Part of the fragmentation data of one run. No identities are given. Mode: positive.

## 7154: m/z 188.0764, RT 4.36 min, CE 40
68.9826 / 54%, 82.0142 / 3%, 86.9930 / 100%
100.0246 / 2%, 105.0033 / 77%, 110.0079 / 5%
118.0646 / 5%, 123.0142 / 6%, 128.0193 / 11%
129.0201 / 2%, 129.0396 / 4%, 144.0805 / 2%
146.0309 / 4%, 146.0600 / 10%, 147.0501 / 39%
165.0614 / 7%

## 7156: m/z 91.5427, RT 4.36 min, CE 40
52.9516 / 6%, 56.9651 / 10%, 62.0245 / 9%
65.0390 / 24%, 66.0219 / 13%, 71.0294 / 25%
73.0473 / 100%, 74.0468 / 7%, 80.0369 / 7%
82.0141 / 31%

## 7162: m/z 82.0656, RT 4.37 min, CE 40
55.0547 / 10%, 62.0243 / 49%, 71.0295 / 100%
80.0348 / 3%

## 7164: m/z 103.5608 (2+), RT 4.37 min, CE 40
58.0656 / 7%, 60.0815 / 7%, 60.3063 / 2%
61.0847 / 6%, 62.0243 / 40%, 62.5249 / 7%
63.0233 / 4%, 71.0296 / 100%, 71.5301 / 22%
72.0281 / 14%, 80.0350 / 8%, 80.0793 / 2%
80.5353 / 3%, 82.0142 / 27%, 82.5377 / 3%
83.0151 / 3%, 84.0117 / 3%, 95.0496 / 3%
100.0246 / 33%, 101.0261 / 4%, 102.0222 / 3%
118.0356 / 5%

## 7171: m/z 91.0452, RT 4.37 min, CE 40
56.9655 / 46%, 59.0503 / 5%, 62.0244 / 11%
65.0393 / 25%, 70.9982 / 6%, 71.0297 / 23%
72.9379 / 9%, 73.0472 / 100%, 74.0069 / 5%
82.0141 / 42%

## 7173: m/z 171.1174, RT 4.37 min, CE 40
68.9826 / 30%, 69.9834 / 60%, 70.9801 / 61%
82.0144 / 7%, 83.0151 / 18%, 84.0114 / 17%
86.9931 / 42%, 87.9940 / 100%, 88.9904 / 89%
100.0251 / 5%, 101.0257 / 14%, 102.0220 / 12%
105.0034 / 30%, 106.0043 / 74%, 107.0008 / 68%
110.0095 / 5%, 111.0100 / 22%, 112.0061 / 18%
124.0151 / 5%, 124.1056 / 9%, 125.0121 / 5%
125.1121 / 63%, 128.0189 / 14%, 129.0204 / 55%
130.0169 / 52%, 148.0263 / 4%, 148.0509 / 23%
149.0476 / 18%

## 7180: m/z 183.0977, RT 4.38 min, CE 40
56.9428 / 5%, 58.9983 / 6%, 72.9378 / 3%
77.0390 / 5%, 82.0139 / 9%, 95.0492 / 5%
97.9691 / 6%, 99.0294 / 3%, 100.0243 / 10%
101.9772 / 2%, 105.0335 / 100%, 106.0366 / 7%
113.9637 / 28%, 117.0396 / 7%, 119.0554 / 3%
119.9880 / 5%, 131.9742 / 2%, 140.0554 / 3%
141.9582 / 8%, 159.9686 / 4%

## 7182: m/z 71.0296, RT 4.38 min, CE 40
53.0022 / 4%, 55.0547 / 44%, 57.0578 / 11%
62.0244 / 39%, 62.5245 / 6%, 63.0231 / 4%
71.0296 / 100%

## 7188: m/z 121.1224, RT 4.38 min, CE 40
65.0389 / 99%, 79.0543 / 43%, 93.0706 / 100%
95.0497 / 58%, 103.0550 / 60%, 104.0586 / 75%
105.0695 / 75%, 107.0735 / 74%

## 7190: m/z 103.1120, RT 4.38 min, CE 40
58.0658 / 4%, 60.0814 / 4%, 61.0848 / 4%
62.0243 / 38%, 71.0296 / 100%, 72.0288 / 2%
80.0353 / 5%, 82.0140 / 30%, 83.0148 / 3%
84.9606 / 4%, 95.0486 / 3%, 100.0246 / 36%
101.0257 / 4%

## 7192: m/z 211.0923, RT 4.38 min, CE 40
59.9045 / 9%, 65.9543 / 8%, 68.9828 / 53%
70.0657 / 15%, 82.0141 / 23%, 86.9929 / 62%
100.0235 / 10%, 105.0036 / 31%, 106.0040 / 9%
110.0095 / 34%, 111.0092 / 8%, 128.0188 / 100%
128.8833 / 11%, 129.0208 / 12%, 146.0304 / 9%
147.0495 / 56%, 170.0668 / 20%, 182.9606 / 13%

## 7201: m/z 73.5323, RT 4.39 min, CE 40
50.5172 / 3%, 55.0547 / 7%, 56.0499 / 4%
56.0581 / 2%, 61.0110 / 5%, 62.0243 / 34%
62.5251 / 6%, 63.0232 / 4%, 71.0296 / 100%
71.5303 / 17%, 72.0281 / 11%

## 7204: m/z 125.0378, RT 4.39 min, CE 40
84.0113 / 21%, 84.9600 / 100%, 102.0216 / 32%
106.0728 / 22%, 107.0786 / 11%, 108.0446 / 9%

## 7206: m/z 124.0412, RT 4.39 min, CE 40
69.0342 / 14%, 81.0706 / 11%, 82.0143 / 11%
83.0150 / 45%, 84.0119 / 53%, 97.0942 / 12%
100.0250 / 22%, 101.0260 / 83%, 102.0218 / 74%
105.0669 / 18%, 106.0735 / 42%, 107.0794 / 29%
120.0327 / 15%, 124.0393 / 100%

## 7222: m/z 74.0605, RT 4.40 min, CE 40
56.0502 / 3%, 57.0341 / 2%, 62.0243 / 39%
62.5250 / 6%, 63.0231 / 5%, 71.0295 / 100%
71.5303 / 19%, 72.0281 / 15%, 74.0604 / 82%

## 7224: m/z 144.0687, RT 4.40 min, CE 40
60.9955 / 26%, 68.9824 / 69%, 84.9597 / 53%
86.9928 / 56%, 99.0286 / 28%, 102.0228 / 19%
105.0029 / 25%, 117.0396 / 100%, 119.0369 / 18%
121.9657 / 20%, 135.0502 / 33%

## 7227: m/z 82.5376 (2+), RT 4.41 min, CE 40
55.0548 / 13%, 62.0243 / 54%, 62.5249 / 10%
63.0229 / 7%, 71.0295 / 100%, 71.5302 / 19%
72.0282 / 14%, 80.0348 / 3%, 82.5375 / 2%
100.0245 / 14%, 101.0256 / 2%

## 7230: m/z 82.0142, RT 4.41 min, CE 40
53.0190 / 2%, 55.0548 / 9%, 62.0243 / 60%
71.0295 / 100%, 80.0347 / 3%, 82.0141 / 16%

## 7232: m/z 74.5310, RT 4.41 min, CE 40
56.0500 / 13%, 56.9658 / 5%, 57.0340 / 12%
58.0293 / 10%, 62.5248 / 45%, 63.0228 / 31%
69.2678 / 4%, 71.0295 / 16%, 71.5302 / 97%
72.0282 / 100%

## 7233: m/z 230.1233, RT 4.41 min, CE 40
68.9823 / 46%, 84.9602 / 19%, 86.9929 / 100%
105.0029 / 60%, 110.0093 / 22%, 128.0192 / 51%
129.0389 / 17%, 147.0504 / 81%

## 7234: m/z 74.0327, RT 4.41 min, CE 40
56.0501 / 3%, 57.0343 / 2%, 62.0243 / 35%
62.5249 / 6%, 63.0229 / 5%, 71.0296 / 100%
71.5302 / 16%, 72.0284 / 18%

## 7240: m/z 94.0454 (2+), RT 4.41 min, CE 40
62.0243 / 51%, 62.5250 / 9%, 63.0230 / 6%
71.0295 / 100%, 71.5301 / 18%, 72.0282 / 15%
80.0347 / 3%, 82.0142 / 8%, 82.5372 / 3%
100.0245 / 8%

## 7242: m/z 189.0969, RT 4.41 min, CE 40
68.9826 / 55%, 69.9832 / 7%, 86.9930 / 100%
87.9939 / 13%, 105.0034 / 76%, 106.0044 / 10%
123.0131 / 6%, 129.0191 / 2%, 129.0399 / 4%
147.0500 / 36%, 148.0513 / 6%, 149.0229 / 2%
165.0602 / 6%

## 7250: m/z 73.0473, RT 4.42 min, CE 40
55.0547 / 9%, 56.0500 / 2%, 61.0110 / 5%
62.0243 / 40%, 62.5251 / 6%, 71.0296 / 100%
71.5303 / 13%, 73.0473 / 20%

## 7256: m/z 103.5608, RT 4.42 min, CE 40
58.0658 / 4%, 60.0816 / 4%, 61.0847 / 3%
62.0243 / 34%, 63.0235 / 4%, 71.0296 / 100%
72.0285 / 11%, 80.0355 / 8%, 82.0142 / 28%
83.0147 / 3%, 83.0391 / 2%, 84.0116 / 3%
84.9610 / 2%, 95.0489 / 2%, 100.0246 / 32%
101.0255 / 4%, 102.0223 / 4%

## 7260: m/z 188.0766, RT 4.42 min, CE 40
68.9826 / 57%, 82.0142 / 2%, 86.0967 / 2%
86.9930 / 100%, 100.0246 / 3%, 105.0035 / 80%
110.0089 / 5%, 118.0657 / 5%, 123.0139 / 5%
128.0189 / 13%, 129.0399 / 4%, 144.0805 / 2%
146.0310 / 4%, 146.0599 / 12%, 147.0250 / 3%
147.0499 / 42%, 165.0617 / 8%

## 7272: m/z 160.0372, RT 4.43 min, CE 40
56.9426 / 9%, 58.9539 / 45%, 58.9984 / 74%
76.9643 / 100%, 77.0086 / 15%, 77.9650 / 10%
82.0142 / 36%, 94.9747 / 19%, 99.0293 / 18%
99.9802 / 36%, 100.0245 / 48%, 100.9809 / 12%
101.9771 / 12%, 113.9639 / 29%, 117.0396 / 50%
117.9907 / 69%, 118.0394 / 14%, 118.9919 / 20%
119.0364 / 9%, 119.0549 / 31%, 119.9878 / 37%
133.0350 / 16%, 133.0651 / 45%, 136.0008 / 18%
137.0662 / 15%, 137.9975 / 14%, 140.0557 / 12%
145.0996 / 10%

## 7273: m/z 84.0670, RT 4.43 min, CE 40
53.0029 / 4%, 55.0549 / 2%, 56.0501 / 3%
56.0582 / 4%, 63.0231 / 41%, 72.0283 / 100%
81.0337 / 4%

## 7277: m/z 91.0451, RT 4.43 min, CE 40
56.9654 / 53%, 62.0241 / 10%, 65.0393 / 16%
66.0228 / 5%, 70.9691 / 6%, 71.0297 / 26%
72.9376 / 6%, 73.0472 / 100%, 74.0468 / 7%
80.0366 / 7%, 82.0141 / 47%, 83.0147 / 5%

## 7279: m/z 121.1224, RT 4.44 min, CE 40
65.0390 / 59%, 79.0548 / 55%, 93.0702 / 100%
104.0578 / 63%

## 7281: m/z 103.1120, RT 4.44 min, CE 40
58.0655 / 4%, 60.0812 / 4%, 61.0846 / 3%
62.0243 / 36%, 71.0295 / 100%, 80.0350 / 5%
82.0142 / 28%, 84.9602 / 3%, 95.0490 / 3%
100.0245 / 29%, 101.0247 / 5%

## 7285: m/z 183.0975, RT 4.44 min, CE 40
53.0393 / 3%, 56.9428 / 7%, 58.9984 / 6%
72.9375 / 4%, 77.0388 / 5%, 82.0142 / 8%
95.0499 / 5%, 97.9690 / 7%, 99.0293 / 3%
100.0245 / 11%, 105.0336 / 100%, 106.0370 / 6%
113.9637 / 26%, 117.0398 / 7%, 119.0552 / 4%
119.9875 / 4%, 131.9739 / 3%, 140.0557 / 4%
141.9588 / 8%, 142.0705 / 2%, 159.9691 / 5%

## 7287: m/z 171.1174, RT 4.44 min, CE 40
68.9826 / 30%, 69.9834 / 64%, 70.9801 / 62%
82.0140 / 5%, 83.0150 / 19%, 84.0116 / 22%
86.9931 / 43%, 87.9939 / 100%, 88.9904 / 97%
100.0249 / 6%, 101.0255 / 14%, 102.0220 / 15%
105.0034 / 33%, 106.0044 / 70%, 107.0008 / 71%
109.1013 / 4%, 110.0086 / 5%, 111.0099 / 23%
112.0061 / 18%, 124.0150 / 6%, 124.1051 / 11%
125.1120 / 67%, 126.1155 / 5%, 128.0188 / 13%
129.0203 / 55%, 130.0167 / 53%, 148.0511 / 25%
149.0480 / 16%

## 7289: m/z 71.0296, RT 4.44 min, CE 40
53.0029 / 5%, 55.0547 / 41%, 57.0580 / 9%
62.0242 / 39%, 62.5254 / 6%, 71.0296 / 100%

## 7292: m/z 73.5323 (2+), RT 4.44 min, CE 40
55.0548 / 8%, 56.0499 / 3%, 61.0110 / 3%
62.0243 / 37%, 62.5250 / 6%, 63.0233 / 3%
71.0295 / 100%, 71.5302 / 18%, 72.0283 / 12%
80.0344 / 5%, 82.0141 / 15%, 82.5374 / 2%
91.0576 / 10%, 100.0243 / 18%, 101.0255 / 3%
102.0223 / 2%, 118.0350 / 3%

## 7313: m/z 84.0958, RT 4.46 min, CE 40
53.0027 / 3%, 56.0501 / 3%, 56.0582 / 4%
63.0231 / 48%, 71.0294 / 3%, 72.0282 / 100%
81.0331 / 4%

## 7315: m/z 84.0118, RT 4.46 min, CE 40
53.0025 / 3%, 55.0546 / 2%, 56.0501 / 4%
56.0578 / 4%, 63.0230 / 38%, 72.0282 / 100%
81.0337 / 4%, 84.0115 / 10%

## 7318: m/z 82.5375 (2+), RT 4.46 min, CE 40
55.0547 / 13%, 62.0243 / 52%, 62.5249 / 9%
63.0229 / 7%, 71.0295 / 100%, 71.5301 / 18%
72.0282 / 14%, 80.0347 / 3%, 100.0245 / 13%

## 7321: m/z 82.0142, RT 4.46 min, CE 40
53.0191 / 2%, 55.0548 / 10%, 62.0243 / 56%
71.0295 / 100%, 80.0349 / 3%, 82.0141 / 15%

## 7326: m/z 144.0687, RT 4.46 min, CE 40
60.9958 / 50%, 68.9828 / 89%, 84.9604 / 99%
86.9936 / 62%, 98.0605 / 26%, 98.0963 / 59%
102.0229 / 27%, 105.0028 / 37%, 117.0403 / 100%
119.0401 / 38%, 121.9663 / 30%, 135.0493 / 43%

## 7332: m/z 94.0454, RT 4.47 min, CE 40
62.0243 / 57%, 63.0230 / 7%, 71.0296 / 100%
72.0282 / 15%, 80.0347 / 2%, 82.0141 / 11%

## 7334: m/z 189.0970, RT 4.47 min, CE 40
68.9826 / 54%, 69.9833 / 7%, 86.9930 / 100%
87.9938 / 12%, 101.0601 / 2%, 105.0034 / 78%
106.0044 / 10%, 123.0146 / 5%, 129.0403 / 3%
147.0247 / 2%, 147.0499 / 33%, 148.0515 / 7%
165.0615 / 6%

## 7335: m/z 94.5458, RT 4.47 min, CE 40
62.0243 / 55%, 63.0230 / 10%, 71.0295 / 100%
72.0282 / 19%, 80.0347 / 3%, 82.0142 / 10%

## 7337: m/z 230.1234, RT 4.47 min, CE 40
68.9825 / 64%, 84.9594 / 14%, 86.9932 / 100%
105.0032 / 62%, 110.0082 / 14%, 128.0190 / 53%
147.0498 / 91%, 174.0641 / 15%, 190.9894 / 18%

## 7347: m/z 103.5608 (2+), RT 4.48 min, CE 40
55.5123 / 2%, 58.0656 / 4%, 60.0813 / 4%
61.0849 / 2%, 62.0242 / 35%, 62.5251 / 7%
63.0234 / 5%, 69.2204 / 2%, 71.0296 / 100%
71.5301 / 17%, 72.0283 / 14%, 73.5317 / 2%
77.0394 / 2%, 80.0357 / 8%, 80.5353 / 3%
82.0142 / 28%, 82.5378 / 4%, 83.0153 / 4%
84.0121 / 4%, 100.0246 / 32%, 101.0253 / 4%
102.0222 / 5%, 118.0349 / 3%

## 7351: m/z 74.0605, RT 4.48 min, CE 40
56.0500 / 3%, 57.0342 / 2%, 62.0243 / 42%
62.5249 / 7%, 63.0230 / 5%, 71.0295 / 100%
71.5302 / 19%, 72.0282 / 17%, 74.0605 / 77%

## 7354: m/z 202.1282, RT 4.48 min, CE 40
58.9986 / 4%, 78.9620 / 3%, 82.0146 / 3%
99.0299 / 3%, 100.0253 / 2%, 101.9775 / 3%
117.0395 / 5%, 118.0652 / 9%, 119.0556 / 2%
119.0732 / 12%, 119.9879 / 8%, 137.9991 / 2%
156.0385 / 100%, 157.0417 / 8%, 191.1246 / 2%
191.9904 / 2%

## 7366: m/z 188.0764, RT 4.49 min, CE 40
68.9826 / 58%, 82.0139 / 3%, 86.9930 / 100%
100.0244 / 4%, 105.0034 / 79%, 110.0086 / 6%
118.0650 / 5%, 123.0135 / 6%, 128.0193 / 12%
129.0398 / 4%, 144.0806 / 3%, 146.0302 / 5%
146.0596 / 10%, 147.0502 / 41%, 165.0632 / 6%

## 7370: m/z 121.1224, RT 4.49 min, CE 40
65.0387 / 56%, 79.0546 / 88%, 91.0545 / 76%
93.0694 / 100%, 104.0582 / 77%, 105.0700 / 49%

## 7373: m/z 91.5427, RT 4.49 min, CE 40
56.9652 / 11%, 62.0140 / 8%, 62.0244 / 16%
65.0392 / 25%, 66.0220 / 10%, 71.0299 / 31%
73.0474 / 100%, 74.0480 / 7%, 80.0359 / 11%
82.0142 / 65%, 84.0122 / 7%

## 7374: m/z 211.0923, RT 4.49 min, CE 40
68.9828 / 53%, 69.9833 / 11%, 70.0655 / 11%
82.0141 / 21%, 86.9932 / 87%, 105.0037 / 46%
109.8573 / 8%, 110.0091 / 42%, 114.8559 / 10%
128.0189 / 100%, 129.0210 / 16%, 129.0407 / 10%
147.0498 / 55%, 164.9456 / 9%, 170.0657 / 14%
182.9579 / 11%

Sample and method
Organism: Homo sapiens
Mass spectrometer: Thermo Q Exactive HF-X Orbitrap
Sample: genotype: non-targeting control shRNA; method: positive ion mode; strain: SNU-668 Erastin-resistant; material: gastric cancer cells; sample source: NC6; chromatography: Reversed phase; ACQUITY UPLC HSS T3 (100 x 2.1 mm, 1.8 µm)
Dataset: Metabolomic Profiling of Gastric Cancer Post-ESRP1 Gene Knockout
